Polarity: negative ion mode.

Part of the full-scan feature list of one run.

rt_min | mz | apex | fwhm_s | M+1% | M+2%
18.06 | 790.410 | 2.0e1 | 10 | - | -
18.08 | 438.657 | 2.9e1 | 12 | - | -
18.08 | 602.524 | 1.9e1 | 7 | - | -
18.09 | 787.419 | 3.3e1 | 4 | - | -
18.09 | 658.472 | 3.3e1 | 8 | - | -
18.09 | 401.702 | 3.2e1 | 15 | - | -
18.09 | 882.319 | 3.2e1 | 5 | - | -
18.09 | 627.546 | 2.2e1 | 11 | - | -
18.11 | 502.591 | 3.5e1 | 8 | - | -
18.11 | 766.427 | 3.4e1 | 8 | - | -
18.11 | 289.768 | 2.5e1 | 7 | - | -
18.13 | 733.431 | 2.7e1 | 7 | - | -
18.13 | 240.860 | 2.7e1 | 13 | - | -
18.13 | 370.711 | 2.2e1 | 16 | - | -
18.14 | 464.658 | 2.4e1 | 11 | - | -
18.16 | 367.719 | 3.0e1 | 11 | - | -
18.16 | 218.818 | 2.5e1 | 13 | - | -
18.16 | 140.895 | 2.4e1 | 23 | - | -
18.16 | 148.892 | 1.9e1 | 7 | - | -
18.18 | 688.468 | 2.9e1 | 14 | - | -
18.20 | 140.892 | 3.1e1 | 12 | - | -
18.20 | 355.707 | 2.8e1 | 17 | - | -
18.21 | 188.878 | 3.3e1 | 23 | - | -
18.21 | 190.921 | 2.6e1 | 5 | - | -
18.21 | 633.529 | 2.4e1 | 14 | - | -
18.23 | 403.693 | 3.1e1 | 6 | - | -
18.23 | 508.587 | 3.0e1 | 7 | - | -
18.23 | 667.470 | 2.0e1 | 6 | - | -
18.25 | 394.811 | 3.3e1 | 26 | - | -
18.25 | 401.695 | 2.6e1 | 10 | - | -
18.25 | 518.581 | 2.6e1 | 6 | - | -
18.25 | 731.441 | 2.2e1 | 9 | - | -
18.25 | 163.885 | 2.1e1 | 14 | - | -
18.25 | 189.881 | 1.8e1 | 14 | - | -
18.26 | 434.658 | 3.0e1 | 10 | - | -
18.28 | 503.601 | 3.3e1 | 13 | - | -
18.28 | 247.930 | 2.7e1 | 12 | - | -
18.28 | 674.549 | 2.7e1 | 6 | - | -
18.28 | 691.466 | 1.8e1 | 10 | - | -
18.30 | 665.549 | 2.8e1 | 9 | - | -
18.30 | 408.697 | 2.7e1 | 5 | - | -
18.30 | 270.784 | 2.0e1 | 10 | - | -
18.30 | 103.916 | 1.6e1 | 7 | - | -
18.30 | 297.786 | 1.5e1 | 13 | - | -
18.31 | 595.545 | 2.6e1 | 8 | - | -
18.33 | 312.780 | 3.1e1 | 11 | - | -
18.33 | 533.687 | 1.9e1 | 9 | - | -
18.33 | 718.547 | 1.9e1 | 9 | - | -
18.33 | 700.462 | 1.9e1 | 4 | - | -
18.33 | 701.463 | 1.7e1 | 10 | - | -
18.35 | 144.893 | 2.6e1 | 6 | - | -
18.35 | 583.552 | 2.3e1 | 6 | - | -
18.35 | 257.823 | 1.5e1 | 8 | - | -
18.37 | 309.775 | 3.4e1 | 12 | - | -
18.37 | 504.604 | 2.8e1 | 11 | - | -
18.37 | 216.821 | 2.2e1 | 7 | - | -
18.37 | 747.480 | 2.1e1 | 9 | - | -
18.37 | 754.462 | 2.0e1 | 7 | - | -
18.37 | 148.894 | 1.7e1 | 6 | - | -
18.37 | 270.788 | 1.6e1 | 8 | - | -
18.37 | 335.769 | 1.6e1 | 6 | - | -
18.38 | 586.575 | 3.2e1 | 6 | - | -
18.38 | 218.822 | 2.7e1 | 15 | - | -
18.38 | 544.596 | 2.0e1 | 8 | - | -
18.40 | 390.817 | 3.0e1 | 13 | - | -
18.40 | 143.892 | 2.8e1 | 12 | - | -
18.40 | 447.654 | 2.7e1 | 12 | - | -
18.40 | 515.588 | 2.5e1 | 6 | - | -
18.40 | 501.612 | 2.4e1 | 10 | - | -
18.40 | 270.858 | 1.6e1 | 9 | - | -
18.42 | 365.696 | 2.5e1 | 10 | - | -
18.42 | 524.607 | 2.4e1 | 5 | - | -
18.42 | 396.815 | 1.8e1 | 7 | - | -
18.42 | 487.645 | 1.8e1 | 4 | - | -
18.43 | 240.855 | 3.2e1 | 10 | - | -
18.43 | 312.774 | 2.0e1 | 6 | - | -
18.43 | 314.775 | 1.6e1 | 9 | - | -
18.47 | 144.889 | 3.0e1 | 19 | - | -
18.47 | 560.615 | 1.9e1 | 9 | - | -
18.47 | 202.886 | 1.9e1 | 8 | - | -
18.47 | 600.566 | 1.8e1 | 9 | - | -
18.48 | 102.947 | 2.1e1 | 12 | - | -
18.48 | 399.694 | 1.9e1 | 11 | - | -
18.48 | 537.702 | 1.6e1 | 12 | - | -
18.50 | 404.692 | 2.7e1 | 9 | - | -
18.50 | 439.652 | 2.6e1 | 7 | - | -
18.50 | 508.594 | 2.4e1 | 6 | - | -
18.50 | 586.558 | 2.3e1 | 17 | - | -
18.50 | 219.822 | 2.1e1 | 9 | - | -
18.50 | 516.600 | 1.7e1 | 16 | - | -
18.52 | 215.820 | 1.9e1 | 10 | - | -
18.52 | 523.582 | 1.8e1 | 7 | - | -
18.54 | 240.861 | 3.0e1 | 10 | - | -
18.54 | 242.852 | 2.2e1 | 8 | - | -
18.54 | 218.826 | 2.1e1 | 9 | - | -
18.54 | 596.536 | 2.0e1 | 5 | - | -
18.54 | 636.613 | 1.3e1 | 9 | - | -
18.55 | 406.697 | 1.9e1 | 7 | - | -
18.55 | 451.748 | 1.7e1 | 8 | - | -
18.57 | 605.584 | 3.2e1 | 5 | - | -
18.57 | 452.735 | 1.9e1 | 8 | - | -
18.57 | 700.495 | 1.1e1 | 6 | - | -
18.59 | 603.550 | 2.3e1 | 8 | - | -
18.59 | 416.677 | 2.1e1 | 8 | - | -
18.59 | 273.786 | 1.5e1 | 6 | - | -
18.60 | 713.495 | 2.5e1 | 10 | - | -
18.60 | 163.880 | 2.0e1 | 28 | - | -
18.62 | 445.657 | 2.8e1 | 7 | - | -
18.62 | 148.896 | 1.8e1 | 11 | - | -
18.62 | 270.784 | 1.6e1 | 12 | - | -
18.64 | 360.705 | 3.4e1 | 6 | - | -
18.64 | 593.547 | 2.3e1 | 6 | - | -
18.64 | 458.651 | 1.6e1 | 8 | - | -
18.64 | 540.699 | 1.5e1 | 14 | - | -
18.64 | 599.547 | 1.5e1 | 7 | - | -
18.65 | 240.854 | 2.8e1 | 19 | - | -
18.65 | 452.651 | 2.3e1 | 11 | - | -
18.65 | 184.881 | 1.8e1 | 34 | - | -
18.67 | 391.808 | 2.4e1 | 10 | - | -
18.67 | 396.816 | 1.9e1 | 9 | - | -
18.67 | 448.746 | 1.7e1 | 7 | - | -
18.67 | 408.706 | 1.7e1 | 10 | - | -
18.69 | 392.815 | 2.9e1 | 7 | - | -
18.69 | 604.541 | 2.1e1 | 10 | - | -
18.69 | 356.717 | 2.1e1 | 6 | - | -
18.69 | 243.852 | 1.6e1 | 7 | - | -
18.69 | 716.473 | 1.2e1 | 10 | - | -
18.71 | 366.710 | 3.2e1 | 11 | - | -
18.71 | 505.598 | 2.6e1 | 7 | - | -
18.71 | 187.880 | 1.9e1 | 12 | - | -
18.71 | 456.655 | 1.8e1 | 10 | - | -
18.72 | 365.714 | 3.0e1 | 7 | - | -
18.72 | 455.661 | 2.0e1 | 12 | - | -
18.72 | 290.771 | 1.6e1 | 8 | - | -
18.74 | 447.672 | 3.0e1 | 7 | - | -
18.74 | 510.588 | 2.7e1 | 6 | - | -
18.74 | 591.551 | 1.9e1 | 9 | - | -
18.74 | 441.665 | 1.8e1 | 13 | - | -
18.74 | 214.816 | 1.3e1 | 4 | - | -
18.76 | 590.573 | 2.9e1 | 4 | - | -
18.76 | 102.942 | 1.9e1 | 10 | - | -
18.76 | 454.657 | 1.8e1 | 8 | - | -
18.77 | 398.697 | 2.0e1 | 7 | - | -
18.79 | 143.892 | 2.2e1 | 19 | - | -
18.79 | 378.698 | 2.1e1 | 9 | - | -
18.79 | 220.819 | 2.0e1 | 9 | - | -
18.81 | 144.892 | 3.2e1 | 28 | - | -
18.81 | 472.657 | 1.5e1 | 7 | - | -
18.83 | 246.849 | 2.3e1 | 9 | - | -
18.83 | 368.706 | 2.2e1 | 6 | - | -
18.83 | 595.545 | 2.1e1 | 16 | - | -
18.83 | 416.745 | 1.5e1 | 6 | - | -
18.83 | 727.519 | 1.5e1 | 10 | - | -
18.83 | 401.794 | 9.1e0 | 13 | - | -
18.84 | 166.885 | 2.2e1 | 6 | - | -
18.84 | 533.666 | 2.1e1 | 15 | - | -
18.84 | 244.852 | 1.9e1 | 10 | - | -
18.84 | 375.693 | 1.9e1 | 6 | - | -
18.86 | 137.003 | 3.3e1 | 53 | - | -
18.86 | 309.770 | 2.6e1 | 10 | - | -
18.86 | 538.684 | 2.2e1 | 7 | - | -
18.86 | 488.754 | 1.9e1 | 6 | - | -
18.86 | 236.862 | 1.3e1 | 10 | - | -
18.86 | 628.531 | 1.1e1 | 10 | - | -
18.88 | 364.701 | 3.3e1 | 8 | - | -
18.88 | 630.574 | 2.0e1 | 8 | - | -
18.88 | 216.819 | 1.9e1 | 10 | - | -
18.88 | 434.652 | 1.9e1 | 6 | - | -
18.88 | 357.697 | 1.8e1 | 5 | - | -
18.88 | 520.574 | 1.3e1 | 7 | - | -
18.89 | 435.674 | 2.4e1 | 8 | - | -
18.89 | 270.853 | 1.8e1 | 17 | - | -
18.89 | 202.889 | 1.7e1 | 12 | - | -
18.89 | 665.494 | 1.6e1 | 6 | - | -
18.91 | 394.814 | 3.0e1 | 12 | - | -
18.91 | 296.781 | 2.9e1 | 14 | - | -
18.91 | 220.822 | 2.4e1 | 18 | - | -
18.91 | 404.690 | 1.8e1 | 7 | - | -
18.91 | 597.531 | 1.7e1 | 11 | - | -
18.93 | 447.662 | 2.6e1 | 12 | - | -
18.93 | 420.678 | 1.7e1 | 9 | - | -
18.93 | 431.685 | 1.0e1 | 9 | - | -
18.94 | 438.672 | 2.1e1 | 8 | - | -
18.94 | 590.554 | 1.8e1 | 9 | - | -
18.94 | 148.896 | 1.7e1 | 19 | - | -
18.94 | 400.691 | 1.6e1 | 5 | - | -
18.96 | 605.576 | 2.3e1 | 12 | - | -
18.96 | 450.743 | 2.0e1 | 10 | - | -
18.96 | 187.876 | 1.9e1 | 6 | - | -
18.96 | 188.881 | 1.4e1 | 7 | - | -
18.98 | 309.770 | 3.1e1 | 4 | - | -
18.98 | 299.780 | 3.1e1 | 6 | - | -
18.98 | 358.708 | 2.9e1 | 10 | - | -
18.98 | 244.848 | 2.5e1 | 16 | - | -
18.98 | 217.822 | 2.4e1 | 11 | - | -
18.98 | 238.857 | 1.7e1 | 12 | - | -
18.98 | 747.505 | 1.5e1 | 8 | - | -
19.00 | 509.597 | 2.8e1 | 10 | - | -
19.00 | 641.552 | 1.8e1 | 11 | - | -
19.00 | 344.848 | 1.6e1 | 5 | - | -
